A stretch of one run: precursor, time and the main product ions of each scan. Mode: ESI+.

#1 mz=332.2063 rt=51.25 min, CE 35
main peaks (above 25% of base peak): 314.9807,314.0800,268.9708,297.0164,286.8830
other peaks (below 25%): 183.0447,289.1198,300.9341,296.3217,169.0939,226.9715,290.9589,272.1538,123.0938

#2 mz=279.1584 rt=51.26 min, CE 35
main peaks (above 25% of base peak): 204.9737,261.1291,149.0195
other peaks (below 25%): 221.0867,243.1241,235.1117,193.0089,233.2574,167.0643,191.1805,262.9947,123.0395,209.1067,135.0861

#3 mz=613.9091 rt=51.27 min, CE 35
main peaks (above 25% of base peak): 596.4529,553.8576,577.5888,590.7044,543.5378,435.7565,595.2921,594.2479,540.1589
other peaks (below 25%): 367.1617,197.1604,459.4074,516.3830,286.7279

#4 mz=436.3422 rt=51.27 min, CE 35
main peaks (above 25% of base peak): 391.0355
other peaks (below 25%): 418.1052,390.3907,419.4011,355.0970,392.0981,382.9700,193.1761,322.3688,148.9876,379.2397,156.9442,335.6552,376.1847

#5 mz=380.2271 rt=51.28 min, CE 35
main peaks (above 25% of base peak): 362.1537,363.1894
other peaks (below 25%): 159.1209,144.9802,302.8550,338.0626,123.1214,317.1787,336.8100,240.2018,352.0902,343.9584,335.2906,339.0725

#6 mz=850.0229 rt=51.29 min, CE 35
main peaks (above 25% of base peak): 817.2103,831.6013,744.2453

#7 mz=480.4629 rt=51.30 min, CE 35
main peaks (above 25% of base peak): 463.2163,462.3021,423.3359,419.2953,449.0094,407.0595,371.2679
other peaks (below 25%): 416.7647,447.3568,444.7974,363.0402,310.1397,347.0893,444.1154

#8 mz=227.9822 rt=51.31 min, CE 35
main peaks (above 25% of base peak): 186.9614
other peaks (below 25%): 210.0824,209.0524,193.1447,211.1482,169.9612,169.0125,191.2251,207.0711,175.0621,180.9971,149.0609,181.9740,199.1395

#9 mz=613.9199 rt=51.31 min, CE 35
main peaks (above 25% of base peak): 604.2789,337.1624,379.4290,578.0038,513.9111,595.9578,261.0457,555.6725,273.0700,468.5231,488.7538,550.2660,519.2141
other peaks (below 25%): 597.1960

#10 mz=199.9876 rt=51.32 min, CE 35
main peaks (above 25% of base peak): 158.8954
other peaks (below 25%): 182.0226,97.9839,122.0809,83.9941,164.1946,83.0486,163.1367,181.1971,183.0792,68.9834,97.0746,82.0206,111.9522

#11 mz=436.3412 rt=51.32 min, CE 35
main peaks (above 25% of base peak): 391.1816
other peaks (below 25%): 417.9724,418.7565,400.3869,278.8058,394.4207,389.3086,296.1296,267.2316,373.0475,149.1215,354.8709,369.1052,326.8755

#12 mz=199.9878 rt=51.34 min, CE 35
main peaks (above 25% of base peak): 158.9141
other peaks (below 25%): 181.1368,182.1773,83.0335,98.0616,96.9725,84.0643,157.0548,183.0210,69.0308,122.1212,112.0270,177.0917,92.9386

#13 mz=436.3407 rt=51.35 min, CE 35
main peaks (above 25% of base peak): 391.0123
other peaks (below 25%): 418.0072,419.1399,265.2302,333.3161,273.1393,341.1383,132.9485,344.3745,400.9745,408.0409,401.9384,331.0350,373.2225

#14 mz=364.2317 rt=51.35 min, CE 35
main peaks (above 25% of base peak): 346.1792,347.1942
other peaks (below 25%): 301.2839,240.9134,306.3758,109.0514,123.1667,303.7083,251.2988,320.2714,171.0507,292.8313,319.0988,304.7467

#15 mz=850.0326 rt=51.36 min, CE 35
main peaks (above 25% of base peak): 808.6357,831.3091,685.3158,727.5961,821.3099,803.9063,807.6902,834.5797

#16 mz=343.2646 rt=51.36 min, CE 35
main peaks (above 25% of base peak): 325.2075
other peaks (below 25%): 307.2623,326.0126,255.1737,269.0598,297.0665,301.0933,299.1290,196.9430,302.1488,195.2243

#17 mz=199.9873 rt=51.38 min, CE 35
main peaks (above 25% of base peak): 158.9177
other peaks (below 25%): 182.1961,83.0584,97.0893,163.1922,111.0824,72.0271,181.0634,83.9820,81.0152,108.0628,98.0715,107.0838,183.1244

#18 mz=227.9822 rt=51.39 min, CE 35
main peaks (above 25% of base peak): 186.9195
other peaks (below 25%): 210.1041,209.0919,211.0594,169.0893,191.1015,193.1690,181.0520,108.9766,200.1190,182.0585,204.7589,154.1345,170.0338

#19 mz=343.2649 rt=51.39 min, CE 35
main peaks (above 25% of base peak): 325.2090
other peaks (below 25%): 269.1042,307.2816,255.2157,297.3119,122.8923,326.1769,151.0943,249.1348,312.7310

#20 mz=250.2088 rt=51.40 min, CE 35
main peaks (above 25% of base peak): 174.1715,232.1397,208.7952,173.1725,115.8840
other peaks (below 25%): 180.0902,135.9754,114.9617,117.0000,203.9522,226.9867,175.8173,178.0924,232.9992

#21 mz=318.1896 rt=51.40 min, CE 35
main peaks (above 25% of base peak): 300.2736,301.0270,283.1623,255.1020,269.0141
other peaks (below 25%): 287.0108,273.1147,272.1278,241.0730,140.9355,256.2438,186.0834,156.1577,281.9883

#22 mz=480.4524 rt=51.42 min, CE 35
main peaks (above 25% of base peak): 445.0335,417.3748,435.0569,436.8733,455.9859,420.0335,381.2373,245.2156,470.9724,425.9280,433.9738,365.1315,208.9880,224.0756

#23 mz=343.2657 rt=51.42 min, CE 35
main peaks (above 25% of base peak): 325.2359
other peaks (below 25%): 255.1216,297.0989,298.1122,269.1129,307.1983,301.8480,308.2290,326.1684,327.1300

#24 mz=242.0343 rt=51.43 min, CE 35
main peaks (above 25% of base peak): 224.1213,201.0633,223.1898
other peaks (below 25%): 205.1899,196.1813,135.1812,225.0034,200.2514,214.1399,123.0516,221.0201,161.1267,197.0627,206.0867

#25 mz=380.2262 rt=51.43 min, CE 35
main peaks (above 25% of base peak): 362.2397
other peaks (below 25%): 291.0645,345.0125,197.2283,310.2009,343.9468,323.1833,222.9911,334.9617,231.0462,115.0435,356.8247,368.3192,186.8374

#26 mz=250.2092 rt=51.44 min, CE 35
main peaks (above 25% of base peak): 174.0934,208.9649,232.0922
other peaks (below 25%): 204.1214,232.9658,114.9215,215.0005,233.7764,136.0510,169.9541,116.0586,180.1879,116.9349,194.0382

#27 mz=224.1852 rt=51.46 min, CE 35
main peaks (above 25% of base peak): 207.0116,182.9085
other peaks (below 25%): 208.0364,200.8303,177.8690,165.0366,210.1397,180.0254

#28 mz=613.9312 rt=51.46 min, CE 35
main peaks (above 25% of base peak): 555.4999,595.7467,370.3045,493.1199,602.0847,467.9493,526.4675,452.1038,296.7786,357.2774,514.7251
other peaks (below 25%): 541.3470,568.0833,422.2948

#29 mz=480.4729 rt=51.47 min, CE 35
main peaks (above 25% of base peak): 463.3286,445.1982,462.4309,394.3862,421.1850,393.3812,185.2288,390.8056,337.0193,379.8776,423.2888
other peaks (below 25%): 397.2489,195.0357,212.8648

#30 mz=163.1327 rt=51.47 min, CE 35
main peaks (above 25% of base peak): 106.9225,88.9577
other peaks (below 25%): 145.0896,100.9764,121.9788

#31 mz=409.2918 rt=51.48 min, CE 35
main peaks (above 25% of base peak): 391.1907,321.2193
other peaks (below 25%): 349.1980,344.6942,270.2861,237.1917,173.0471,392.1272,351.3258,350.1841,331.3825,233.1320,243.1262,393.3624

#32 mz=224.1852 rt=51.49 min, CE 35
main peaks (above 25% of base peak): 207.0241,182.8396
other peaks (below 25%): 208.0715,200.8723,178.0737,165.0999,179.9877,139.1050,193.0347

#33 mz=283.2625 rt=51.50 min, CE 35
main peaks (above 25% of base peak): 265.2874,247.2452
other peaks (below 25%): 94.9756,135.0546,149.1158,121.0842,163.1498,109.0015,165.1353,177.1935,227.1091,122.9865,241.9470,255.0771

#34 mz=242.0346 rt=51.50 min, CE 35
main peaks (above 25% of base peak): 200.9007,224.1140,205.9756,205.1339
other peaks (below 25%): 214.0556,135.0861,223.0820,196.2169,184.0315,122.9949,80.8942,207.1543,233.0884,225.1772

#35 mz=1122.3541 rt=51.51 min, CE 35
main peaks (above 25% of base peak): 890.2258,989.9719,990.9150,645.9325,789.9182
other peaks (below 25%): 758.0112,765.8740,891.1459,879.1177,665.6562,1027.8384,866.7047,878.1136,778.3730

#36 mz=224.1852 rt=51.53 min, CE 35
main peaks (above 25% of base peak): 207.0843,182.8435
other peaks (below 25%): 208.1001,200.7877,205.9935,178.0522,165.1874,174.1291,154.0789,189.0351,210.0546

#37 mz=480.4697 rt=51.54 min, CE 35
main peaks (above 25% of base peak): 463.1161,462.1494,416.8978,192.9384
other peaks (below 25%): 427.1118,264.1660,367.0356,420.1344,455.9942,302.3029,374.2141,439.1902,383.2998,445.9406

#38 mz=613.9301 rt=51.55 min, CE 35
main peaks (above 25% of base peak): 555.3102,493.3103,358.1901,596.3138,560.9901,435.1925,319.2455,572.8668,523.3857,354.8392,465.9114,570.1749,521.9025,554.0184

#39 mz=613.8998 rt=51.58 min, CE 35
main peaks (above 25% of base peak): 390.0615
other peaks (below 25%): 498.7194,337.1409,595.2877,577.9790,474.3365,568.0360,517.3048,369.2401,596.6141,515.5757,539.4962,554.5406,611.1351

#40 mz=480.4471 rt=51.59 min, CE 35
main peaks (above 25% of base peak): 462.7129,417.1037,423.4124,437.5149,250.0693,309.3353,242.9058,444.8550,379.3548,343.0609
other peaks (below 25%): 394.0188,340.9391,228.2122,289.0617

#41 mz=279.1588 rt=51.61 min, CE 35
main peaks (above 25% of base peak): 204.8662,149.0464,261.1094
other peaks (below 25%): 190.9881,221.1900,235.1377,236.9398,243.1073,233.0316,167.1369,201.0099,95.0313,222.9371,203.2192

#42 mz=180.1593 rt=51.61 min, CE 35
main peaks (above 25% of base peak): 163.0248
other peaks (below 25%): 162.0952,137.9754,138.8730,137.0678,131.9153

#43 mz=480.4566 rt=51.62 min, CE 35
main peaks (above 25% of base peak): 462.1944,445.0795,463.3612,448.9232,433.7485,423.2314,435.4129
other peaks (below 25%): 224.8300,439.2447,339.2200,157.0108,476.1987,369.1486,222.2583

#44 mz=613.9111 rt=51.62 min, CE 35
main peaks (above 25% of base peak): 596.2994,356.6862,539.2433,358.2840,283.3370,577.6485,516.8980,287.0087,426.3198,526.2354,595.0049,438.1856,567.9310,351.3774

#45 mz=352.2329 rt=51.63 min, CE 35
main peaks (above 25% of base peak): 334.2023,335.0903
other peaks (below 25%): 314.2906,122.9806,113.0004,289.2894,220.1475,155.1142,311.3164,324.1981,294.2463,282.1688,141.1509,291.3197

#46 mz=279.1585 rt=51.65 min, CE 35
main peaks (above 25% of base peak): 204.9837,149.0442,261.1560
other peaks (below 25%): 221.0088,167.0225,233.0963,191.0138,243.1198,251.2359,235.1224,263.1390,260.1465,94.9639,121.0290

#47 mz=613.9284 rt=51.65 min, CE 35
main peaks (above 25% of base peak): 567.3182,594.2390,570.3043,578.4575,552.2237,460.1581,597.8940,571.0224,595.5509,366.2330,576.3721
other peaks (below 25%): 598.7820,356.9243,311.2322

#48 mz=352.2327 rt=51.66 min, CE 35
main peaks (above 25% of base peak): 334.1289
other peaks (below 25%): 288.8233,324.3719,310.6649,316.2053,113.0078,294.1905,335.0567,170.9885,258.1268,302.8658,125.0468,130.9560,178.1755

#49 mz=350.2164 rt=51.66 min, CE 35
main peaks (above 25% of base peak): 332.1060,333.0492
other peaks (below 25%): 123.0836,321.8272,315.1985,227.0410,261.2595,300.9448,214.7979,326.7905,187.0391,124.9619,245.1888,168.9694

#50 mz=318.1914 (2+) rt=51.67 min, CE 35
main peaks (above 25% of base peak): 300.2249,301.1039
other peaks (below 25%): 282.4222,283.0934,276.7544,156.9685,268.8027,255.1791,256.3262,273.1022,287.3077,262.0900,254.3553,309.2318

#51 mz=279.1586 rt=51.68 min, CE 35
main peaks (above 25% of base peak): 149.0366,261.0532,166.9017,220.9150
other peaks (below 25%): 190.9525,222.9645,243.2601,262.2283,238.0311,219.2189,203.0952,235.0157,192.9968,209.1503

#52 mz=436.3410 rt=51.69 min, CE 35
main peaks (above 25% of base peak): 390.9298
other peaks (below 25%): 418.3130,419.0624,377.1676,401.0499,383.1031,393.0602,420.9124,400.2995,395.2376,278.9991,373.1986,337.2554,362.1049

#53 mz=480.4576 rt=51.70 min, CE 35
main peaks (above 25% of base peak): 463.3639,225.1631,458.9566,387.6884,423.2370,403.0971,444.2906,289.2549,439.7590,324.3820,464.0435,424.5018,427.2782,416.8430

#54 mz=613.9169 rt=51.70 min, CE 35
main peaks (above 25% of base peak): 595.5527,596.3185,487.3500,224.8722,566.9423,240.8246,451.3022,583.2945,270.9979,388.7841,557.9481

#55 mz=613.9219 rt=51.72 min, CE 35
main peaks (above 25% of base peak): 596.5696,358.0309,470.9667,385.9269,578.0540,595.4152,468.6545,453.1082,467.7139,465.2477
other peaks (below 25%): 515.1042,207.9110,371.0765,296.8694

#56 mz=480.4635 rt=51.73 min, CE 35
main peaks (above 25% of base peak): 438.1733,391.3643,463.3464,471.4916,465.7705,461.6651,407.1293,439.4587,416.8716,189.1162,462.4763,249.2264,337.0510,421.0801

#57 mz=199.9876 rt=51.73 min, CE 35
main peaks (above 25% of base peak): 158.8347
other peaks (below 25%): 181.9936,98.0918,97.0152,181.2052,111.0598,122.1086,94.0263,112.0228,83.0143,114.1099,176.8973,81.9474,69.9796

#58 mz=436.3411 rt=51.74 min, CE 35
main peaks (above 25% of base peak): 391.0650
other peaks (below 25%): 418.2299,419.2907,390.3233,394.8282,392.7841,315.2584,348.2605,260.9044,355.2060,416.3827,359.0370,149.0280,378.1617

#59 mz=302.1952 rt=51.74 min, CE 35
main peaks (above 25% of base peak): 284.0391,284.9196,267.1419,253.2048
other peaks (below 25%): 226.8173,101.0094,239.1357,270.9997,198.8729,228.0242,261.2596,279.0117,200.8911,249.3054

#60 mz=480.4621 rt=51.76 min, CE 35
main peaks (above 25% of base peak): 463.4520,423.2411,412.2220,464.2986,202.0315,293.9328,425.9333,393.1950,433.9436,445.1652,436.8227,334.9262,439.0056,281.3191

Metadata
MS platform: LTQ-FT (Thermo Fisher Scientific)
Sample: blank or medium control
Title: LC-MS analysis of parsley
